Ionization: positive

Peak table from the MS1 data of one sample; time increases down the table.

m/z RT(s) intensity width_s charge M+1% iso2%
154.996 205 1.4e1 5 - - -
112.951 205 6.1e0 3 - - -
115.963 206 8.1e0 5 - - -
111.987 207 1.6e1 6 - - -
139.981 207 1.2e1 3 - - -
204.120 207 6.1e0 2 - - -
186.955 208 2.4e1 3 - - -
117.934 208 7.1e0 4 - - -
504.196 208 6.1e0 4 - - -
693.088 208 1.1e1 4 - - -
158.004 209 3.1e1 9 - - -
130.008 209 1.1e1 5 - - -
114.973 209 9.3e0 4 - - -
110.016 209 1.0e1 4 - - -
143.043 210 8.1e0 6 - - -
128.951 211 4.4e1 19 - - -
141.960 211 4.0e1 7 - - -
112.016 212 1.2e1 9 - - -
131.963 212 6.6e0 4 - - -
159.966 213 1.0e1 7 - - -
186.961 213 2.3e1 5 - - -
102.091 213 8.1e0 5 - - -
347.127 214 4.5e1 4 - - -
100.506 214 9.1e0 10 - - -
130.006 214 1.2e1 10 - - -
169.986 214 1.1e1 7 - - -
377.192 214 1.0e1 5 - - -
116.076 214 6.1e0 6 - - -
439.186 215 1.5e1 3 - - -
158.004 216 2.7e1 7 - - -
693.069 217 5.1e1 3 - - -
634.058 217 3.7e1 2 - - -
581.359 217 9.5e0 3 - - -
608.106 217 5.1e1 2 - - -
694.058 217 1.5e1 4 - - -
115.967 217 1.2e1 6 - - -
100.511 218 8.1e0 6 - - -
130.159 218 1.7e1 2 - - -
110.018 219 1.0e1 9 - - -
114.961 220 7.2e0 5 - - -
158.003 221 3.0e1 13 - - -
159.967 221 1.3e1 5 - - -
102.011 221 1.3e1 7 - - -
444.213 221 3.0e1 3 - - -
112.957 221 9.1e0 12 - - -
263.138 222 1.4e1 5 - - -
616.246 222 1.0e1 3 - - -
147.043 223 1.8e1 3 - - -
255.124 223 1.7e1 2 - - -
243.041 223 1.2e1 6 - - -
117.938 223 8.1e0 6 - - -
141.957 224 4.0e1 5 - - -
141.961 224 4.2e1 23 - - -
111.019 224 3.1e1 6 - - -
145.932 224 1.2e1 4 - - -
186.957 225 3.3e1 15 - - -
139.988 225 9.1e0 3 - - -
159.961 225 8.1e0 3 - - -
130.966 225 4.9e1 12 - - -
128.954 225 4.2e1 10 - - -
111.020 225 2.9e1 41 - - -
143.955 225 1.1e1 3 - - -
114.973 226 1.0e1 7 - - -
102.013 226 1.3e1 9 - - -
154.997 226 1.0e1 3 - - -
263.142 227 7.1e0 5 - - -
110.016 227 8.1e0 4 - - -
112.017 228 1.4e1 7 - - -
339.049 228 1.4e1 3 - - -
1741.411 228 4.1e1 2 - - -
681.069 228 3.9e1 3 - - -
1217.207 228 2.7e1 2 - - -
925.124 228 1.4e1 3 - - -
332.218 228 1.0e1 2 - - -
607.600 229 5.3e1 2 - - -
681.084 229 3.4e1 4 - - -
1796.325 229 2.4e1 3 - - -
582.652 229 1.6e1 5 - - -
603.128 229 5.6e1 3 - - -
630.142 229 6.1e0 4 - - -
128.952 230 3.7e1 9 - - -
727.210 231 3.6e1 3 - - -
406.166 231 5.3e1 10 - - -
409.184 231 2.3e1 4 - - -
112.963 231 1.1e1 9 - - -
635.072 232 2.7e1 4 - - -
110.020 232 8.1e0 5 - - -
607.607 232 2.5e1 4 - - -
595.134 232 2.2e1 4 - - -
100.510 232 6.1e0 4 - - -
422.159 233 4.5e1 3 - - -
600.609 233 1.7e1 5 - - -
600.099 234 2.0e1 4 - - -
900.134 234 9.1e0 3 - - -
102.018 234 9.1e0 4 - - -
618.070 234 2.6e1 3 - - -
143.048 234 9.1e0 3 - - -
723.084 235 5.0e1 4 - - -
209.146 235 3.2e1 3 - - -
115.966 235 8.6e0 7 - - -
102.088 235 6.4e0 4 - - -
609.148 236 3.9e1 3 - - -
158.002 237 2.5e1 4 - - -
758.208 238 1.3e1 5 - - -
145.924 239 9.1e0 6 - - -
117.941 239 6.8e0 3 - - -
100.510 239 6.1e0 5 - - -
111.018 239 2.5e1 4 - - -
728.192 239 1.5e1 3 - - -
334.143 240 1.4e1 4 - - -
115.968 240 1.4e1 5 - - -
112.956 240 1.0e1 5 - - -
155.067 241 7.1e0 4 - - -
191.141 242 2.3e1 3 - - -
263.143 242 1.2e1 4 - - -
128.951 242 4.2e1 11 - - -
403.247 243 1.1e1 4 - - -
594.108 244 7.1e0 4 - - -
330.548 244 3.1e1 3 - - -
593.115 244 2.8e1 2 - - -
416.227 244 1.4e1 6 - - -
621.073 244 1.3e1 4 - - -
1069.109 246 5.3e1 2 - - -
110.019 246 1.3e1 10 - - -
145.930 246 1.1e1 4 - - -
112.961 246 1.0e1 7 - - -
293.068 247 4.1e1 5 - - -
141.962 247 4.1e1 16 - - -
433.006 247 1.1e1 3 - - -
115.964 248 1.7e1 4 - - -
330.548 250 2.6e1 4 - - -
620.563 250 6.1e0 3 - - -
610.272 250 3.3e1 3 - - -
591.602 250 2.4e1 3 - - -
587.129 251 4.7e1 5 - - -
1129.294 251 2.6e1 3 - - -
112.012 251 1.0e1 3 - - -
664.064 251 3.6e1 4 - - -
667.090 251 1.3e1 4 - - -
335.140 251 1.2e1 5 - - -
158.001 252 3.0e1 14 - - -
112.017 252 1.2e1 7 - - -
159.101 253 3.7e1 3 - - -
102.012 253 1.4e1 10 - - -
113.968 254 4.2e1 4 - - -
610.248 254 1.8e1 5 - - -
141.959 254 4.0e1 17 - - -
114.968 254 1.1e1 3 - - -
102.093 254 6.1e0 6 - - -
577.149 255 1.3e1 3 - - -
100.512 255 7.1e0 3 - - -
186.958 255 3.2e1 4 - - -
154.980 255 1.1e1 4 - - -
237.192 256 5.3e1 3 - - -
158.001 256 3.0e1 4 - - -
449.103 258 3.4e1 3 - - -
618.140 258 1.5e1 3 - - -
653.075 258 8.2e0 3 - - -
529.054 258 3.1e1 4 - - -
536.233 258 1.4e1 5 - - -
114.973 258 9.1e0 5 - - -
110.015 260 1.5e1 13 - - -
115.966 261 1.1e1 9 - - -
158.005 261 3.0e1 10 - - -
815.208 261 2.0e1 2 - - -
110.019 261 1.5e1 6 - - -
100.508 261 1.1e1 9 - - -
239.127 262 2.8e1 3 - - -
112.015 263 1.5e1 8 - - -
105.035 264 3.1e1 2 - - -
760.651 264 2.1e1 3 - - -
811.116 264 4.2e1 4 - - -
143.111 264 2.0e1 4 - - -
755.190 265 1.9e1 3 - - -
169.973 265 7.1e0 3 - - -
819.194 265 5.0e1 4 - - -
771.183 265 3.2e1 3 - - -
649.140 265 2.1e1 3 - - -
665.066 265 1.8e1 4 - - -
156.971 265 7.1e0 8 - - -
820.169 266 2.2e1 4 - - -
1465.246 266 1.1e1 4 - - -
593.143 266 1.1e1 3 - - -
102.014 266 8.6e0 3 - - -
130.968 267 5.3e1 35 - - -
155.035 268 1.8e1 3 - - -
581.152 268 9.5e0 4 - - -
579.175 269 3.7e1 3 - - -
737.074 269 2.4e1 3 - - -
186.955 269 3.1e1 15 - - -
737.418 269 1.9e1 3 - - -
130.965 270 4.8e1 6 - - -
611.164 270 2.4e1 9 - - -
145.932 271 1.5e1 4 - - -
158.005 271 2.8e1 9 - - -
115.969 271 1.1e1 3 - - -
143.041 271 8.1e0 3 - - -
100.511 272 1.1e1 7 - - -
788.208 272 1.1e1 4 - - -
111.020 273 4.1e1 34 - - -
